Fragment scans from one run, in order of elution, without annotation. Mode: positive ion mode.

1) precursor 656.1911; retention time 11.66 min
strong (>30%): 656.1904
medium (5-30%): 569.3801 652.6841
weak (<5%): 117.0943 133.0909 175.1364 389.2462 409.2724 424.2769 438.2886 447.2899 453.2897 460.2983 467.3102 468.3027 489.3246 496.3285 497.3233 511.3325 519.3281 540.3661 547.3593 569.8840 577.3733 583.3949 598.3981 621.4187 652.9455

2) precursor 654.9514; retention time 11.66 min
strong (>30%): 117.0952 410.2585 417.2629 446.2852 453.2954 467.3055 496.3279 505.3385 511.3324 526.3492 533.3413 554.3588 555.3635 562.3722 563.3606 641.4291 651.4320 652.4393 652.6879 652.9375 653.1902
medium (5-30%): 115.0786 431.2813 438.2896 447.2902 460.3018 461.2859 496.8285

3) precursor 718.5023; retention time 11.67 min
strong (>30%): 115.0789 117.0946 157.1248 175.1366 186.1280 233.1774 313.2013 380.2468 389.2525 409.2682 438.2910 438.7923 447.2934 467.3115 467.8105 496.3327 496.8348 505.3354 525.3510 554.3737 563.3784 621.4171 679.4608 714.9747
medium (5-30%): 157.1077 351.2276 371.2437 583.3917

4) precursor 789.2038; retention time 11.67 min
strong (>30%): 789.2064
weak (<5%): 117.0944 157.1257 175.1369 388.2437 389.2534 409.2694 417.2671 438.2899 446.2888 447.2912 467.3134 475.3085 475.8104 482.3141 496.3313 504.3266 505.3369 525.3485 533.3539 562.3716 563.3751 679.4630 725.8320 737.4995 740.1689 740.5041 740.8409

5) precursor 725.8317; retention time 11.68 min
strong (>30%): 725.8307
medium (5-30%): 409.2688 438.2886 447.2926 467.3087 496.3309 505.3339 525.3503 621.4172 679.4583
weak (<5%): 117.0943 175.1361 186.1271 313.2003 380.2474 389.2522 409.7701 438.7921 467.8113 496.8313 525.8516 554.3724 554.8733 563.3754 583.3927 612.4131 622.4178 680.4614

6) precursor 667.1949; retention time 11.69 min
strong (>30%): 667.1950
medium (5-30%): 226.9512 438.2873 467.3067 496.3297 525.3514 554.3715 583.3961
weak (<5%): 117.0942 157.1256 175.1356 380.2445 389.2493 409.2658 431.2793 438.7887 447.2920 467.8091 469.2916 496.8355 518.3407 525.8599 554.8815 556.3530 563.3668 612.4139 621.4201 625.3767

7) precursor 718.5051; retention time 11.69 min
strong (>30%): 117.0947 157.1261 175.1363 233.1770 371.2413 380.2480 389.2531 409.2681 438.2894 438.7903 447.2950 467.3090 496.3297 505.3342 525.3512 554.3722 563.3756 621.4147 679.4578 714.9775 715.2283
medium (5-30%): 186.1267 331.2099 351.2258 409.7697 467.8123 496.8313 583.3928

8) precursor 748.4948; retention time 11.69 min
strong (>30%): 725.4957 725.8323 726.1662 726.5004
medium (5-30%): 726.8337 744.8376 745.1747 745.5128 745.8431
weak (<5%): 117.0938 157.1260 727.1642 727.4944 746.1693

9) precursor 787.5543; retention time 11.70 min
strong (>30%): 99.0846 117.0944 157.1242 175.1357 405.2462 409.2639 417.2655 438.2880 446.2860 447.2908 463.2883 467.3107 475.3076 496.3312 504.3282 505.3370 525.3478 533.3506 562.3722 563.3760 621.4139 637.4141 679.4598 737.4995 740.1686 740.5037 753.4935 784.5328

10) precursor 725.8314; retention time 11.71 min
strong (>30%): 725.8318
medium (5-30%): 409.2682 438.2882 447.2930 467.3096 496.3303 621.4169 679.4579
weak (<5%): 117.0945 175.1358 186.1276 313.2016 351.2266 371.2436 380.2468 389.2524 409.7712 438.7907 467.8104 496.8322 505.3344 525.3513 525.8530 554.3715 554.8738 563.3755 583.3918 680.4644

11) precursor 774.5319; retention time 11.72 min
strong (>30%): 774.5297
medium (5-30%): 424.2751 453.2938 482.3176 725.5000 725.8304 726.1666
weak (<5%): 99.0841 117.0946 175.1373 389.2556 395.2532 409.2711 438.2874 447.2933 453.7943 467.3077 496.3301 505.3317 511.3370 540.3545 563.3757 569.3758 679.4576 709.4691 737.5026 754.8481 755.1839

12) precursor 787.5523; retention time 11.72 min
strong (>30%): 117.0946 157.1243 175.1359 233.1779 380.2453 388.2447 389.2520 405.2492 409.2669 417.2659 438.2886 446.2838 447.2976 467.3122 475.3106 496.3340 504.3284 505.3309 525.3502 533.3522 562.3695 563.3740 579.3711 621.4207 679.4596 737.4994 740.1744 740.5095

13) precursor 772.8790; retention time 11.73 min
strong (>30%): 99.0854 117.0947 157.1253 175.1356 226.9542 389.2516 395.2520 438.2922 447.2948 453.2946 467.3097 482.3170 496.3281 511.3391 540.3559 569.3777 679.4570 725.4980 725.8330 726.1662 726.5007 737.4957 767.5142 769.5234 769.8611 770.1928
medium (5-30%): 409.2724 424.2744

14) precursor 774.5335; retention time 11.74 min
strong (>30%): 774.5338
medium (5-30%): 725.5004 725.8356 726.1703
weak (<5%): 117.0955 361.2237 380.2475 395.2526 409.2720 419.2636 424.2774 424.7780 438.2915 447.2968 453.2957 467.3106 482.3184 482.8186 496.3318 496.8299 511.3388 511.8428 525.3541 540.8608 569.3800 709.4711 737.5024 767.5173

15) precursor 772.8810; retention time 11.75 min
strong (>30%): 115.0797 117.0953 157.1267 175.1368 395.2554 409.2688 419.2643 424.2729 438.2909 447.2966 453.3004 467.3104 482.3187 496.3344 505.3390 511.3365 540.3589 679.4620 725.5010 725.8355 726.1691 769.5248 769.8629 770.1921
medium (5-30%): 477.3051 554.3741 621.4187 737.5026

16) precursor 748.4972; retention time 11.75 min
strong (>30%): 725.5013 725.8358 726.1710 726.5055 745.1818
medium (5-30%): 726.8384 727.1765 744.8469 745.5140 745.8490 746.1829
weak (<5%): 744.5015

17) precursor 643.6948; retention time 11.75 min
strong (>30%): 447.2885 482.3174 525.3535 640.4174 640.9156 641.4257 641.6794 641.9244
medium (5-30%): 99.0847 117.0946 133.0905 380.2482 402.2619 431.2804 438.2907 460.3044 467.3129 468.3044 489.3213 496.8319 518.3377 547.3623 547.8688 554.3749 555.3733 584.4005 591.3882 628.4170

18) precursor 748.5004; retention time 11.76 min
strong (>30%): 725.5016 725.8350 726.1702 726.5056 744.8452 745.1816 745.5152
medium (5-30%): 726.8412 727.1697 745.8504 746.1823
weak (<5%): 117.0951 175.1349 409.2736 744.4994 746.5191

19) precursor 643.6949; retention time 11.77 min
strong (>30%): 175.1382 402.2654 438.2925 467.3119 496.3305 496.8257 519.3339 525.3543 540.3571 547.3710 640.4113 640.9140 641.4285 641.6827 641.9313
medium (5-30%): 233.1784 363.2014 380.2512 389.2519 396.2436 409.2761 425.2628 447.2976 505.3342 537.3241 541.3478 563.3774 621.4254

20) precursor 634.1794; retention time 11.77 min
strong (>30%): 634.1795
medium (5-30%): 158.9684 226.9554 631.4059
weak (<5%): 87.0480 90.9813 157.1061 362.9240 371.2422 374.2305 381.2363 388.2502 438.2898 453.2978 453.7962 467.3140 467.8128 518.3464 534.3516 540.3583 547.8699 548.3528 577.3665 583.3932 630.6633 630.9259 631.1779 632.4134

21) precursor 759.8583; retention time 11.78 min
strong (>30%): 759.8582
medium (5-30%): 117.0954 438.2936 460.3027 496.3343 740.1766 740.5098 740.8469
weak (<5%): 99.0844 175.1362 373.2399 389.2560 409.2708 431.2863 433.2787 447.2924 467.3130 467.8167 489.3243 505.3381 525.3535 547.3686 563.3834 679.4579 723.4846 737.5060 741.1781 757.0003

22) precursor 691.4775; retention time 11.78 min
strong (>30%): 688.9618 689.2142 689.4633 689.7105 691.4703
medium (5-30%): 87.0488 117.0948 133.0912 175.1356 409.2707 417.2622 438.2969 446.2915 447.2948 460.3018 467.3075 468.2993 496.3250 504.3263 511.3354 555.3700 569.8812 583.3969 584.3946 621.4141 679.4612 688.4617 689.9675

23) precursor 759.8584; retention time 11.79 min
strong (>30%): 759.8563
medium (5-30%): 438.2898 460.3035 496.3324 740.1759 740.5067 740.8466
weak (<5%): 117.0945 175.1369 375.2339 389.2549 402.2617 409.2711 431.2830 433.2776 447.2950 467.3116 467.8111 489.3212 491.3180 505.3387 518.3459 518.8456 525.3539 547.3649 679.4634 723.4890 737.5032

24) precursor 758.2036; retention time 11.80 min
strong (>30%): 117.0958 431.2809 438.2879 518.3469 740.1794 740.5087 754.8527 755.1847 755.5159 755.8499
medium (5-30%): 175.1371 233.1768 389.2520 402.2603 409.2722 433.2758 460.3054 467.3129 489.3193 491.3209 496.3307 505.3340 621.4201 679.4625 723.4837 737.5008 740.8448 756.1851

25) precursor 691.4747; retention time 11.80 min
strong (>30%): 688.9611 689.2118 689.4571 689.7123 691.4696
medium (5-30%): 117.0949 177.1138 389.2532 409.2673 438.2882 447.2953 467.3094 468.3030 483.3063 489.3291 497.3297 504.3300 505.3264 525.3560 541.3577 554.3719 562.3665 563.3756 577.3749 583.3942 591.4028 688.7161 689.9684

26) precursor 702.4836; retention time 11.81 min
strong (>30%): 117.0950 226.9547 409.2709 438.2890 496.3327 525.3489 681.9514 682.2108 698.9548 699.4598 699.9610 700.4595 702.4821
medium (5-30%): 115.0798 313.2014 362.9256 371.2452 389.2436 453.2932 467.3114 505.3375 540.3571 554.3770 569.3801 621.4189 679.4576 700.2156 700.7167

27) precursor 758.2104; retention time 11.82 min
strong (>30%): 117.0962 175.1387 380.2509 389.2554 402.2615 409.2732 431.2846 431.7903 438.2934 447.2957 460.3057 467.3170 489.3264 496.3343 518.3501 525.3571 547.3696 563.3817 621.4201 679.4681 737.5129 740.1827 740.5140 754.8550 755.1938 755.5242 755.8600 756.5024

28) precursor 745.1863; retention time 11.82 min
strong (>30%): 725.5051 725.8385 726.1725 745.1875
medium (5-30%): 380.2536 389.2575 409.2705 438.2939 438.7921 447.2982 467.3134 496.3341 505.3418 525.3573 554.3789 621.4227 679.4624 726.5067 726.8425 737.5072 741.5179
weak (<5%): 157.1273 467.8166 525.8585 563.3855 583.3942 741.1845 741.8474

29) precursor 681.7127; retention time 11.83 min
strong (>30%): 681.7128
medium (5-30%): 439.2808 555.3667 667.4573 678.2083 678.4627 678.7153 678.9633 679.4697
weak (<5%): 117.0962 381.2396 417.2661 424.2722 453.7987 461.2878 490.3176 497.3312 497.8295 526.3446 541.3580 548.3641 555.8746 562.3740 613.4082 667.1963 667.6985 679.2136 679.4392

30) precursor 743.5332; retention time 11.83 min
strong (>30%): 740.1799 740.5145 740.8484 741.1817
medium (5-30%): 389.2562 438.2918 447.2966 467.3188 496.3342 496.8394 505.3405 621.4282 679.4642 725.5024 725.8406 726.1724 737.5111 740.2542 741.5168
weak (<5%): 117.0962 175.1372 380.2513 409.2730 409.7727 467.8170 563.3806 726.5099 741.8489

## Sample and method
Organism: Mus musculus
Acquired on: impact
Study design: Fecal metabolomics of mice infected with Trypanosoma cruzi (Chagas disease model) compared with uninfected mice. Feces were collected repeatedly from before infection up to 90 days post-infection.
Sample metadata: method: LC-MS C18 positive ESI, maXis Impact; extract: 50% methanol; infection phase: post; material: feces; latitude and longitude as deposited: 32.84 N, 117.26 W; health: Chagas disease (infected); treatment: Trypanosoma cruzi infection (CL+Luc); time: day 17 post-infection
